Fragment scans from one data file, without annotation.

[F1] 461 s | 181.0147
strong (>30%): 116.972 139.988 111.969

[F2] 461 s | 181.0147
strong (>30%): 116.972 139.988

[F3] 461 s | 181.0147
strong (>30%): 116.972 139.988

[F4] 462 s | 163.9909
strong (>30%): 113.964 131.975

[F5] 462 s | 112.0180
strong (>30%): 89.002 98.007
medium (5-30%): 100.510

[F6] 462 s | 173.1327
strong (>30%): 173.133

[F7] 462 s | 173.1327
strong (>30%): 173.133 131.086
medium (5-30%): 149.941 131.930 145.101 117.070 90.903 91.054
weak (<5%): 105.070 93.070

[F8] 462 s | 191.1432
strong (>30%): 191.143

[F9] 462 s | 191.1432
strong (>30%): 191.143 173.133
medium (5-30%): 131.086 107.086 93.070 147.117 81.070 95.086 79.054 145.101 91.054 163.148 105.070

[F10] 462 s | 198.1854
strong (>30%): 198.185

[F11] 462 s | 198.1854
strong (>30%): 198.185 163.148 83.086 181.159 97.101
medium (5-30%): 69.070 81.070 100.076 114.091 107.086 97.065 121.101 111.080 57.070 95.086 128.107 86.060

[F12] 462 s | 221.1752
strong (>30%): 209.154 208.170 221.175
medium (5-30%): 210.157 211.169 121.101

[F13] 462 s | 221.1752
strong (>30%): 81.019 94.026

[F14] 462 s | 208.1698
strong (>30%): 208.170

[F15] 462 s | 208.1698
strong (>30%): 173.133 191.143 208.170 81.070 107.086
medium (5-30%): 95.086 149.133 93.070 131.086 163.148 67.054 147.117 114.091

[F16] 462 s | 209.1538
strong (>30%): 209.154 81.070 95.086 173.133 67.054 107.086
medium (5-30%): 93.070 191.143 149.133 131.086 163.148 109.101 121.101 117.960 174.136 147.117 97.065 79.054 83.086 192.147 91.054 111.080 69.070 133.101

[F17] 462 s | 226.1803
strong (>30%): 173.133 81.070 226.180 95.086 107.086 209.154 163.148 67.054 191.143 93.070 131.086
medium (5-30%): 83.086 121.101 149.133 79.054 180.175 147.117 109.101 97.065 111.080 69.070 208.170

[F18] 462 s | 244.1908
strong (>30%): 209.154 226.180 163.148 81.070 181.159 133.101 83.086 107.967 95.086 173.133 244.191 97.101 107.086
medium (5-30%): 227.164 121.101 191.143 67.054 149.133 111.081

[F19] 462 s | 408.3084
strong (>30%): 250.178 236.162 81.019 266.173
medium (5-30%): 94.026 362.303 406.293 206.152 178.120 164.105 220.167 150.089 278.209 221.175 408.308 192.136 113.008 136.073 222.183 248.162

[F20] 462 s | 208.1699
strong (>30%): 173.133 191.143 208.170 81.070 107.086
medium (5-30%): 95.086 131.086 93.070 149.133 163.148 67.054 147.117

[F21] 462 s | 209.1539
strong (>30%): 81.070 209.154 95.086 173.133 67.054 107.086 93.070
medium (5-30%): 149.133 191.143 131.086 117.960 109.101 163.148 79.054 121.101 174.136 97.065 147.117 83.086

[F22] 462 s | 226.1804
strong (>30%): 173.133 81.070 226.180 95.086 107.086 209.154 163.148 191.143 67.054 131.086 93.070
medium (5-30%): 149.133 121.101 83.086 180.175 79.054 147.117 109.101 97.065 69.070 111.081 208.170 91.054 97.101

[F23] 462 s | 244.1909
strong (>30%): 209.154 226.180 163.148 107.967 81.070 181.159 133.101 83.086 173.133

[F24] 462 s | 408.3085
strong (>30%): 250.178 236.162 81.019 266.173
medium (5-30%): 94.026 362.303 406.293 206.152 150.089 178.120 220.167 221.175 164.105 192.136 136.074

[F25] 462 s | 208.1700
strong (>30%): 173.133 191.143 208.170 107.086 81.070
medium (5-30%): 95.086 149.133 131.086 93.070 163.149 67.054 147.117

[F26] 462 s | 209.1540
strong (>30%): 81.070 209.154 95.086 173.133 67.054 107.086
medium (5-30%): 93.070 191.143 149.133 117.960 131.086 163.148 109.101 79.054 147.117 121.101 174.136 97.065 83.086 192.147

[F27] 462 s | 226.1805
strong (>30%): 173.133 81.070 226.181 95.086 107.086 209.154 163.148 67.054 191.143 131.086 93.070
medium (5-30%): 149.133 121.101 83.086 79.054 180.175 147.117 97.065 109.101 69.070 111.081 91.054

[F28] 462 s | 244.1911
strong (>30%): 209.154 226.181 163.148 107.967 81.070 181.159 133.102 83.086

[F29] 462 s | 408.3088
strong (>30%): 250.178 236.162 81.019 266.173
medium (5-30%): 94.027 362.303 406.293 206.152 150.089 178.120 220.168 164.105 221.175 113.008 192.136 408.307

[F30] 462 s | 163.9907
strong (>30%): 113.964 131.974
